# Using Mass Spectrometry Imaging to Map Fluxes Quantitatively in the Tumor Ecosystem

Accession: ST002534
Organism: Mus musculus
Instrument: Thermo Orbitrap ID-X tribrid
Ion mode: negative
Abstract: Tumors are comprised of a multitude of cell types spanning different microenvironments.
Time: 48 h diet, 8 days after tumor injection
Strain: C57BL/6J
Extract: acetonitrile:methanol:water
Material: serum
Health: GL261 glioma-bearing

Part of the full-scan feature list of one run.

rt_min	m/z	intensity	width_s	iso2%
10.50	342.820	1.0e4	20	-
10.53	342.817	1.6e4	16	-
10.53	227.204	1.3e4	82	-
10.53	430.299	9.9e3	25	-
10.53	343.315	9.5e3	16	-
10.53	92.036	4.0e3	9	-
10.53	332.340	3.7e3	36	-
10.53	518.282	2.9e3	33	-
10.57	156.954	3.2e3	11	-
10.57	96.962	3.0e3	11	-
10.61	174.953	2.0e4	18	-
10.61	357.026	1.6e4	13	-
10.61	658.977	8.1e3	16	-
10.61	592.932	5.3e3	13	-
10.61	603.923	4.6e3	13	-
10.61	680.914	3.2e3	20	-
10.64	78.961	1.5e4	13	-
10.64	327.843	9.9e3	27	-
10.64	604.905	5.7e3	18	-
10.64	80.965	5.5e3	94	-
10.64	131.083	4.6e3	18	-
10.64	436.841	3.9e3	76	-
10.64	692.887	3.7e3	18	-
10.64	388.878	3.6e3	236	-
10.64	691.904	3.4e3	20	-
10.64	703.877	3.3e3	22	-
10.64	329.029	3.2e3	18	-
10.64	516.923	3.0e3	11	-
10.64	92.022	2.9e3	16	-
10.68	284.270	1.1e4	22	-
10.72	174.953	2.3e4	33	-
10.72	156.942	6.6e3	20	-
10.72	470.855	3.8e3	36	-
10.72	88.041	3.0e3	33	-
10.76	156.943	1.5e4	49	-
10.76	238.894	1.4e4	31	-
10.76	216.927	1.0e4	63	-
10.76	472.858	4.1e3	42	-
10.83	135.046	3.3e3	13	-
10.87	196.939	1.4e5	137	-
